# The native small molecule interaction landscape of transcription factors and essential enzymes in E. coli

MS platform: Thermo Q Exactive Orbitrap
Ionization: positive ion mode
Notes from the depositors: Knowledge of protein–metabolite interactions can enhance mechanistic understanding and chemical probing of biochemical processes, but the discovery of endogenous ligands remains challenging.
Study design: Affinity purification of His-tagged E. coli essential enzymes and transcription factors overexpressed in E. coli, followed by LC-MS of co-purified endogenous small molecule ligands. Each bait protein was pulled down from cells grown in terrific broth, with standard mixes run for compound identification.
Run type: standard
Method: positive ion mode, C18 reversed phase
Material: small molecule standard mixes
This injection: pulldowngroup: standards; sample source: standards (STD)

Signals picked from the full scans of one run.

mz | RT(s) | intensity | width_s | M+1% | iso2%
322.886 | 105 | 6.8e4 | 4 | - | -
341.879 | 105 | 6.8e4 | 116 | - | -
191.014 | 105 | 6.6e4 | 5 | - | -
161.022 | 105 | 6.2e4 | 4 | - | -
203.033 | 105 | 5.5e4 | 4 | - | -
386.940 | 105 | 4.3e4 | 4 | - | -
391.825 | 105 | 3.5e4 | 93 | - | -
397.882 | 105 | 3.1e4 | 53 | - | -
211.907 | 105 | 3.0e4 | 65 | - | -
326.918 | 105 | 2.6e4 | 21 | - | -
173.870 | 105 | 2.6e4 | 31 | - | -
414.781 | 105 | 2.4e4 | 46 | - | -
345.874 | 105 | 2.3e4 | 6 | - | -
318.864 | 105 | 2.3e4 | 36 | - | -
369.209 | 105 | 2.1e4 | 42 | - | -
356.812 | 105 | 2.0e4 | 21 | - | -
336.837 | 105 | 2.0e4 | 10 | - | -
286.959 | 105 | 2.0e4 | 9 | - | -
305.022 | 106 | 2.9e5 | 5 | - | -
159.092 | 106 | 2.4e5 | 6 | - | -
279.917 | 106 | 1.0e5 | 115 | - | -
422.957 | 106 | 9.4e4 | 5 | - | -
256.887 | 106 | 7.9e4 | 119 | - | -
278.186 | 106 | 7.3e4 | 5 | - | -
267.938 | 106 | 5.3e4 | 131 | - | -
337.030 | 106 | 4.4e4 | 5 | - | -
160.076 | 106 | 4.1e4 | 4 | - | -
180.844 | 106 | 3.3e4 | 10 | - | -
267.871 | 106 | 3.1e4 | 56 | - | -
292.908 | 106 | 2.6e4 | 5 | - | -
165.051 | 106 | 2.5e4 | 4 | - | -
279.159 | 106 | 2.4e4 | 40 | - | -
354.769 | 106 | 2.4e4 | 21 | - | -
268.860 | 106 | 2.3e4 | 18 | - | -
173.023 | 106 | 2.1e4 | 18 | - | -
306.883 | 106 | 2.0e4 | 12 | - | -
449.736 | 106 | 1.8e4 | 19 | - | -
323.033 | 107 | 1.0e5 | 5 | - | -
298.910 | 107 | 8.4e4 | 115 | - | -
285.862 | 107 | 6.8e4 | 108 | - | -
180.102 | 107 | 2.7e4 | 15 | - | -
287.860 | 107 | 2.3e4 | 41 | - | -
471.796 | 107 | 2.2e4 | 17 | - | -
556.734 | 107 | 2.2e4 | 32 | - | -
224.105 | 108 | 4.8e4 | 4 | - | -
232.974 | 108 | 4.0e4 | 108 | - | -
386.821 | 108 | 3.5e4 | 58 | - | -
368.903 | 109 | 2.0e4 | 14 | - | -
299.106 | 110 | 6.4e4 | 5 | - | -
286.879 | 110 | 3.3e4 | 53 | - | -
225.931 | 110 | 2.2e4 | 14 | - | -
239.947 | 111 | 2.9e4 | 38 | - | -
209.891 | 111 | 2.2e4 | 31 | - | -
442.843 | 111 | 2.2e4 | 12 | - | -
174.055 | 111 | 2.0e4 | 12 | - | -
224.899 | 112 | 2.9e4 | 32 | - | -
359.946 | 112 | 2.1e4 | 10 | - | -
225.928 | 112 | 2.0e4 | 13 | - | -
436.820 | 112 | 1.9e4 | 17 | - | -
245.047 | 112 | 1.6e4 | 10 | - | -
414.203 | 113 | 7.3e4 | 7 | - | -
270.859 | 113 | 4.8e4 | 106 | - | -
246.990 | 113 | 3.6e4 | 103 | - | -
174.197 | 113 | 2.1e4 | 30 | - | -
420.809 | 113 | 2.1e4 | 9 | - | -
177.993 | 113 | 1.6e4 | 9 | - | -
531.800 | 114 | 2.8e4 | 29 | - | -
502.846 | 114 | 2.6e4 | 22 | - | -
158.954 | 114 | 2.4e4 | 25 | - | -
423.805 | 114 | 2.1e4 | 9 | - | -
283.885 | 116 | 1.3e5 | 103 | - | -
227.176 | 116 | 2.1e4 | 8 | - | -
195.896 | 116 | 2.0e4 | 15 | - | -
274.852 | 117 | 1.1e5 | 61 | - | -
334.855 | 117 | 2.0e4 | 27 | - | -
248.928 | 117 | 1.8e4 | 9 | - | -
201.923 | 117 | 1.7e4 | 15 | - | -
212.944 | 118 | 2.1e4 | 31 | - | -
174.985 | 118 | 1.9e4 | 15 | - | -
215.902 | 119 | 3.6e4 | 53 | - | -
280.888 | 121 | 3.2e5 | 105 | - | -
213.886 | 121 | 3.9e4 | 54 | - | -
223.117 | 121 | 2.1e4 | 27 | - | -
304.905 | 121 | 2.0e4 | 9 | - | -
318.919 | 121 | 1.8e4 | 10 | - | -
180.844 | 121 | 1.7e4 | 4 | - | -
314.855 | 122 | 1.8e5 | 152 | - | -
284.884 | 122 | 7.5e4 | 104 | - | -
294.884 | 122 | 2.5e4 | 36 | - | -
203.939 | 122 | 1.9e4 | 11 | - | -
254.889 | 123 | 2.0e5 | 58 | - | -
250.192 | 123 | 3.3e4 | 8 | - | -
371.772 | 123 | 2.9e4 | 52 | - | -
257.905 | 123 | 2.5e4 | 47 | - | -
309.181 | 124 | 3.3e5 | 4 | 19 | -
178.964 | 124 | 3.2e5 | 151 | - | -
309.145 | 124 | 1.6e5 | 4 | - | -
423.186 | 124 | 1.1e5 | 4 | - | -
310.907 | 124 | 2.5e4 | 31 | - | -
299.879 | 124 | 2.2e4 | 32 | - | -
214.894 | 124 | 2.2e4 | 20 | - | -
207.077 | 125 | 2.6e5 | 4 | - | -
277.001 | 125 | 1.4e5 | 4 | - | -
458.166 | 125 | 9.4e4 | 4 | - | -
279.007 | 125 | 5.6e4 | 5 | - | -
252.894 | 125 | 3.8e4 | 57 | - | -
300.202 | 125 | 2.3e4 | 16 | - | -
175.989 | 125 | 2.2e4 | 35 | - | -
306.883 | 125 | 2.2e4 | 30 | - | -
480.148 | 126 | 3.5e5 | 4 | 23 | -
510.090 | 126 | 2.6e5 | 4 | 23 | -
378.025 | 126 | 2.0e5 | 4 | - | -
658.016 | 126 | 1.8e5 | 4 | 30 | -
548.062 | 126 | 1.5e5 | 4 | - | -
520.088 | 126 | 1.1e5 | 4 | - | -
379.033 | 126 | 1.0e5 | 4 | - | -
612.010 | 126 | 8.5e4 | 4 | - | -
646.065 | 126 | 6.9e4 | 4 | - | -
558.091 | 126 | 6.9e4 | 4 | - | -
542.119 | 126 | 6.7e4 | 4 | - | -
396.035 | 126 | 6.3e4 | 4 | - | -
252.980 | 126 | 6.0e4 | 8 | - | -
464.175 | 126 | 6.0e4 | 4 | - | -
522.086 | 126 | 5.5e4 | 4 | - | -
285.881 | 126 | 2.0e4 | 31 | - | -
279.232 | 126 | 1.9e4 | 35 | - | -
223.981 | 126 | 1.8e4 | 15 | - | -
487.090 | 127 | 5.5e4 | 4 | - | -
179.026 | 128 | 1.6e5 | 4 | - | -
151.031 | 128 | 9.3e4 | 4 | - | -
178.042 | 128 | 4.6e4 | 4 | - | -
153.028 | 128 | 4.0e4 | 4 | - | -
265.239 | 128 | 1.7e4 | 8 | - | -
247.950 | 129 | 1.5e5 | 5 | - | -
238.020 | 129 | 6.7e4 | 4 | - | -
272.902 | 129 | 2.1e4 | 33 | - | -
350.819 | 130 | 4.7e4 | 75 | - | -
240.980 | 131 | 2.1e5 | 5 | - | -
222.969 | 131 | 9.0e4 | 4 | - | -
474.261 | 131 | 6.0e4 | 4 | - | -
266.150 | 131 | 3.5e4 | 5 | - | -
288.925 | 131 | 3.1e4 | 51 | - | -
368.903 | 131 | 2.1e4 | 11 | - | -
212.985 | 131 | 1.8e4 | 4 | - | -
268.934 | 132 | 1.8e5 | 145 | - | -
380.829 | 132 | 3.7e4 | 104 | - | -
413.267 | 132 | 3.3e4 | 33 | - | -
254.995 | 132 | 2.3e4 | 10 | - | -
220.906 | 132 | 1.6e4 | 7 | - | -
231.040 | 134 | 2.1e4 | 11 | - | -
227.201 | 134 | 1.7e4 | 18 | - | -
198.854 | 135 | 8.0e4 | 139 | - | -
193.016 | 135 | 2.0e4 | 33 | - | -
272.855 | 136 | 3.3e5 | 100 | - | -
169.046 | 136 | 6.4e4 | 62 | - | -
266.911 | 136 | 6.1e4 | 121 | - | -
228.946 | 136 | 3.2e4 | 94 | - | -
254.925 | 136 | 2.8e4 | 13 | - | -
188.925 | 136 | 2.1e4 | 31 | - | -
442.302 | 136 | 2.1e4 | 9 | - | -
309.901 | 136 | 1.9e4 | 9 | - | -
284.875 | 136 | 1.9e4 | 8 | - | -
281.248 | 136 | 1.8e4 | 8 | - | -
339.199 | 136 | 1.8e4 | 8 | - | -
280.942 | 136 | 1.7e4 | 22 | - | -
180.946 | 136 | 1.7e4 | 9 | - | -
176.969 | 137 | 1.8e4 | 9 | - | -
269.011 | 138 | 1.0e5 | 64 | - | -
264.979 | 138 | 8.9e4 | 31 | - | -
322.952 | 138 | 3.0e4 | 48 | - | -
267.268 | 138 | 3.0e4 | 55 | - | -
222.000 | 138 | 2.8e4 | 33 | - | -
165.000 | 138 | 2.2e4 | 4 | - | -
292.919 | 138 | 2.0e4 | 5 | - | -
305.246 | 138 | 1.8e4 | 10 | - | -
382.915 | 139 | 6.3e4 | 35 | - | -
344.228 | 139 | 3.9e4 | 13 | - | -
269.988 | 141 | 3.3e5 | 5 | 11 | -
237.980 | 141 | 2.3e5 | 5 | - | -
337.904 | 141 | 1.7e5 | 5 | - | -
415.919 | 141 | 1.6e5 | 5 | - | -
212.050 | 141 | 1.3e5 | 5 | - | -
227.995 | 141 | 1.2e5 | 5 | - | -
325.954 | 141 | 9.0e4 | 5 | - | -
207.990 | 141 | 6.9e4 | 5 | - | -
222.005 | 141 | 6.5e4 | 5 | - | -
198.034 | 141 | 5.8e4 | 4 | - | -
194.012 | 141 | 5.3e4 | 5 | - | -
345.886 | 141 | 5.2e4 | 5 | - | -
372.187 | 141 | 2.7e4 | 5 | - | -
178.034 | 141 | 2.4e4 | 22 | - | -
183.080 | 141 | 1.7e4 | 8 | - | -
368.923 | 142 | 7.8e4 | 5 | - | -
453.860 | 142 | 3.7e4 | 68 | - | -
369.931 | 142 | 3.6e4 | 4 | - | -
195.059 | 142 | 3.1e4 | 4 | - | -
296.929 | 142 | 2.3e4 | 41 | - | -
192.995 | 142 | 2.1e4 | 13 | - | -
242.011 | 143 | 4.6e4 | 5 | - | -
223.964 | 143 | 2.8e4 | 60 | - | -
